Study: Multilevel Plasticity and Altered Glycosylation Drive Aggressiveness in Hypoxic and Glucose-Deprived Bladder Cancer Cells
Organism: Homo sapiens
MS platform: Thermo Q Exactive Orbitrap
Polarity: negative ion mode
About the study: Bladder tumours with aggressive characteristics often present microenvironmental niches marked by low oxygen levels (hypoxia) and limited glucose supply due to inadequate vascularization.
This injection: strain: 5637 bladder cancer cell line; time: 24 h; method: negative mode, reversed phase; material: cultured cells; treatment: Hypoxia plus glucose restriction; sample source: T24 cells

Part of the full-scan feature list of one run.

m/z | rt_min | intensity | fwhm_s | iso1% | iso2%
369.8791 | 11.61 | 2.2e5 | 34 | - | -
159.0306 | 11.61 | 1.9e5 | 63 | - | -
249.9708 | 11.61 | 1.4e5 | 34 | - | -
151.0142 | 11.61 | 1.1e5 | 39 | - | -
212.0328 | 11.61 | 1.1e5 | 48 | - | -
276.9947 | 11.61 | 1.1e5 | 48 | - | -
100.9451 | 11.61 | 1.1e5 | 31 | - | -
128.9959 | 11.61 | 9.4e4 | 9 | - | -
114.9253 | 11.61 | 9.2e4 | 34 | - | -
207.9876 | 11.61 | 7.8e4 | 58 | - | -
251.0091 | 11.61 | 6.8e4 | 29 | - | -
209.0218 | 11.61 | 6.6e4 | 14 | - | -
199.0373 | 11.61 | 5.8e4 | 17 | - | -
217.8492 | 11.61 | 5.7e4 | 13 | - | -
228.0008 | 11.61 | 5.6e4 | 27 | - | -
171.0308 | 11.61 | 5.1e4 | 16 | - | -
241.8204 | 11.61 | 4.5e4 | 17 | - | -
145.0149 | 11.63 | 5.5e5 | 33 | 14 | -
117.0198 | 11.63 | 5.3e5 | 80 | 13 | -
133.9989 | 11.63 | 4.4e5 | 29 | - | -
100.9249 | 11.63 | 4.4e5 | 31 | - | -
145.9628 | 11.63 | 2.2e5 | 9 | - | -
199.8496 | 11.63 | 1.8e5 | 44 | - | -
136.0008 | 11.63 | 1.5e5 | 127 | - | -
348.8704 | 11.63 | 1.5e5 | 70 | - | -
291.9278 | 11.63 | 1.4e5 | 26 | - | -
183.0308 | 11.63 | 1.3e5 | 26 | - | -
186.9819 | 11.63 | 1.3e5 | 25 | - | -
849.5974 | 11.63 | 1.2e5 | 54 | - | -
269.2493 | 11.63 | 1.1e5 | 13 | - | -
154.9837 | 11.63 | 1.1e5 | 21 | - | -
160.9961 | 11.63 | 1.1e5 | 13 | - | -
135.0192 | 11.63 | 1.0e5 | 27 | - | -
101.9233 | 11.63 | 9.8e4 | 38 | - | -
176.0098 | 11.63 | 9.5e4 | 31 | - | -
137.9936 | 11.63 | 8.1e4 | 43 | - | -
147.9968 | 11.63 | 7.9e4 | 27 | - | -
239.8227 | 11.63 | 7.9e4 | 55 | - | -
174.0418 | 11.63 | 7.9e4 | 324 | - | -
893.5689 | 11.63 | 7.6e4 | 27 | - | -
141.8781 | 11.63 | 7.4e4 | 22 | - | -
184.0151 | 11.63 | 7.1e4 | 26 | - | -
146.0236 | 11.63 | 6.6e4 | 12 | - | -
208.0377 | 11.63 | 4.7e4 | 16 | - | -
165.0411 | 11.63 | 4.5e4 | 16 | - | -
189.0414 | 11.63 | 4.1e4 | 10 | - | -
123.9336 | 11.65 | 5.5e5 | 39 | - | -
149.9761 | 11.65 | 4.8e5 | 14 | - | -
160.0021 | 11.65 | 4.2e5 | 25 | - | -
119.0120 | 11.65 | 3.6e5 | 25 | - | -
85.9985 | 11.65 | 3.4e5 | 42 | - | -
144.0197 | 11.65 | 3.0e5 | 20 | - | -
211.9880 | 11.65 | 2.9e5 | 20 | - | -
186.0166 | 11.65 | 2.7e5 | 12 | - | -
103.9200 | 11.65 | 2.5e5 | 40 | - | -
218.9062 | 11.65 | 2.2e5 | 14 | - | -
213.9639 | 11.65 | 1.7e5 | 22 | - | -
206.9886 | 11.65 | 1.6e5 | 25 | - | -
158.9182 | 11.65 | 1.5e5 | 27 | - | -
168.9888 | 11.65 | 1.5e5 | 61 | - | -
183.0421 | 11.65 | 1.3e5 | 20 | - | -
186.9142 | 11.65 | 1.2e5 | 55 | - | -
136.9848 | 11.65 | 1.2e5 | 24 | - | -
177.0163 | 11.65 | 1.2e5 | 37 | - | -
194.0106 | 11.65 | 1.1e5 | 17 | - | -
371.8772 | 11.65 | 1.1e5 | 37 | - | -
244.9858 | 11.65 | 1.0e5 | 63 | - | -
97.9303 | 11.65 | 1.0e5 | 29 | - | -
252.9745 | 11.65 | 9.7e4 | 18 | - | -
115.9436 | 11.65 | 9.0e4 | 23 | - | -
156.0307 | 11.65 | 8.3e4 | 25 | - | -
195.9219 | 11.65 | 8.3e4 | 12 | - | -
202.0370 | 11.65 | 7.2e4 | 35 | - | -
235.0650 | 11.65 | 6.9e4 | 50 | - | -
259.8138 | 11.65 | 6.7e4 | 20 | - | -
155.9236 | 11.65 | 6.6e4 | 43 | - | -
222.0061 | 11.65 | 5.8e4 | 9 | - | -
131.9148 | 11.65 | 5.5e4 | 13 | - | -
869.5663 | 11.65 | 5.5e4 | 31 | - | -
190.8837 | 11.67 | 4.9e5 | 252 | - | -
126.9042 | 11.67 | 4.4e5 | 36 | - | -
236.0966 | 11.67 | 3.5e5 | 18 | - | -
174.9820 | 11.67 | 3.4e5 | 21 | - | -
141.0200 | 11.67 | 2.9e5 | 20 | - | -
200.0213 | 11.67 | 2.8e5 | 31 | - | -
170.0103 | 11.67 | 2.7e5 | 18 | - | -
252.0733 | 11.67 | 2.7e5 | 16 | - | -
196.0107 | 11.67 | 2.5e5 | 31 | - | -
131.0357 | 11.67 | 2.4e5 | 320 | - | -
224.8560 | 11.67 | 2.4e5 | 31 | - | -
258.9816 | 11.67 | 2.2e5 | 20 | - | -
131.9895 | 11.67 | 1.7e5 | 35 | - | -
274.9768 | 11.67 | 1.4e5 | 17 | - | -
219.9841 | 11.67 | 1.4e5 | 13 | - | -
336.9739 | 11.67 | 1.3e5 | 9 | - | -
197.0329 | 11.67 | 1.1e5 | 18 | - | -
208.9843 | 11.67 | 1.1e5 | 21 | - | -
223.9848 | 11.67 | 1.1e5 | 43 | - | -
180.9889 | 11.67 | 1.0e5 | 58 | - | -
119.0009 | 11.67 | 1.0e5 | 24 | - | -
101.9822 | 11.67 | 9.2e4 | 48 | - | -
158.9867 | 11.67 | 9.0e4 | 56 | - | -
155.0357 | 11.67 | 8.9e4 | 26 | - | -
197.0079 | 11.67 | 8.7e4 | 20 | - | -
215.9830 | 11.67 | 8.6e4 | 21 | - | -
230.9866 | 11.67 | 8.6e4 | 26 | - | -
281.9814 | 11.67 | 8.1e4 | 12 | - | -
373.0974 | 11.67 | 8.1e4 | 24 | - | -
168.0199 | 11.67 | 8.0e4 | 25 | - | -
191.0209 | 11.67 | 8.0e4 | 263 | - | -
185.0103 | 11.67 | 7.3e4 | 24 | - | -
194.0218 | 11.67 | 7.2e4 | 18 | - | -
233.0333 | 11.67 | 7.2e4 | 39 | - | -
218.9861 | 11.67 | 7.1e4 | 54 | - | -
106.0037 | 11.67 | 6.5e4 | 13 | - | -
797.5526 | 11.67 | 6.5e4 | 43 | - | -
179.0360 | 11.67 | 6.5e4 | 16 | - | -
163.0025 | 11.67 | 6.1e4 | 27 | - | -
256.9859 | 11.67 | 6.0e4 | 8 | - | -
172.0149 | 11.67 | 5.9e4 | 17 | - | -
209.0330 | 11.67 | 5.8e4 | 13 | - | -
204.0666 | 11.67 | 5.7e4 | 9 | - | -
164.9801 | 11.67 | 5.6e4 | 16 | - | -
238.8288 | 11.67 | 5.5e4 | 14 | - | -
97.9329 | 11.67 | 5.3e4 | 13 | - | -
203.0210 | 11.67 | 4.8e4 | 12 | - | -
209.0853 | 11.69 | 3.2e5 | 16 | - | -
268.0514 | 11.69 | 2.9e5 | 17 | - | -
123.9729 | 11.69 | 2.3e5 | 22 | - | -
347.9907 | 11.69 | 1.8e5 | 17 | - | -
223.8646 | 11.69 | 1.7e5 | 20 | - | -
823.5760 | 11.69 | 1.5e5 | 52 | - | -
426.9692 | 11.69 | 1.4e5 | 18 | - | -
202.9773 | 11.69 | 1.3e5 | 26 | - | -
107.9194 | 11.69 | 1.3e5 | 34 | - | -
110.9332 | 11.69 | 1.2e5 | 24 | - | -
116.0246 | 11.69 | 1.2e5 | 26 | - | -
154.9951 | 11.69 | 1.2e5 | 24 | - | -
189.0051 | 11.69 | 9.7e4 | 16 | - | -
807.5524 | 11.69 | 9.3e4 | 69 | - | -
101.9217 | 11.69 | 9.2e4 | 26 | - | -
110.9748 | 11.69 | 8.5e4 | 81 | - | -
337.1703 | 11.69 | 7.9e4 | 21 | - | -
119.0242 | 11.69 | 7.0e4 | 60 | - | -
192.0314 | 11.69 | 6.9e4 | 14 | - | -
101.9468 | 11.69 | 6.9e4 | 12 | - | -
157.0262 | 11.69 | 6.7e4 | 26 | - | -
255.8370 | 11.69 | 6.5e4 | 29 | - | -
102.0087 | 11.69 | 5.8e4 | 8 | - | -
315.9835 | 11.69 | 5.7e4 | 12 | - | -
119.9752 | 11.69 | 4.8e4 | 25 | - | -
146.0149 | 11.71 | 2.5e5 | 31 | - | -
223.1012 | 11.71 | 1.9e5 | 14 | - | -
111.0020 | 11.71 | 1.4e5 | 40 | - | -
141.9280 | 11.71 | 9.9e4 | 43 | - | -
251.1331 | 11.71 | 7.9e4 | 14 | - | -
102.9225 | 11.71 | 7.8e4 | 31 | - | -
94.0148 | 11.71 | 7.0e4 | 46 | - | -
807.5888 | 11.71 | 6.3e4 | 25 | - | -
285.1175 | 11.71 | 6.2e4 | 7 | - | -
133.0513 | 11.71 | 4.8e4 | 10 | - | -
188.0324 | 11.71 | 4.6e4 | 55 | - | -
280.9836 | 11.74 | 8.6e4 | 22 | - | -
237.1171 | 11.74 | 8.6e4 | 13 | - | -
308.1594 | 11.74 | 8.0e4 | 17 | - | -
294.9830 | 11.74 | 5.7e4 | 38 | - | -
295.2652 | 11.76 | 1.1e5 | 9 | - | -
323.1543 | 11.76 | 1.0e5 | 22 | - | -
134.0352 | 11.76 | 5.4e4 | 14 | - | -
348.9445 | 11.76 | 4.9e4 | 7 | - | -
115.0028 | 11.78 | 3.0e5 | 98 | - | -
220.9626 | 11.78 | 2.8e5 | 13 | - | -
200.9547 | 11.78 | 2.0e5 | 30 | - | -
94.9798 | 11.78 | 1.7e5 | 57 | - | -
766.5178 | 11.78 | 1.7e5 | 65 | - | -
792.5336 | 11.78 | 1.5e5 | 64 | - | -
333.2810 | 11.78 | 1.4e5 | 5 | - | -
293.1405 | 11.78 | 1.1e5 | 16 | - | -
202.9516 | 11.78 | 6.5e4 | 76 | - | -
164.9607 | 11.78 | 5.3e4 | 9 | - | -
321.1738 | 11.78 | 4.7e4 | 12 | - | -
130.9435 | 11.80 | 5.5e4 | 21 | - | -
116.9312 | 11.80 | 5.4e4 | 12 | - | -
247.7946 | 11.82 | 4.8e4 | 13 | - | -
159.9751 | 11.85 | 4.4e5 | 45 | - | -
156.9805 | 11.85 | 1.9e5 | 42 | - | -
249.1536 | 11.85 | 9.5e4 | 20 | - | -
156.9907 | 11.85 | 8.3e4 | 29 | - | -
116.9233 | 11.85 | 7.2e4 | 77 | - | -
267.1539 | 11.85 | 6.9e4 | 16 | - | -
117.9242 | 11.85 | 5.4e4 | 39 | - | -
307.1560 | 11.87 | 3.7e5 | 20 | - | -
209.0126 | 11.87 | 3.4e5 | 94 | - | -
116.9332 | 11.87 | 6.2e4 | 8 | - | -
145.9230 | 11.87 | 4.3e4 | 14 | - | -
606.3817 | 11.89 | 1.7e5 | 4 | - | -
216.8540 | 11.89 | 1.3e5 | 17 | - | -
421.2281 | 11.89 | 1.3e5 | 18 | - | -
146.0051 | 11.89 | 9.2e4 | 33 | - | -
223.0287 | 11.89 | 6.2e4 | 60 | - | -
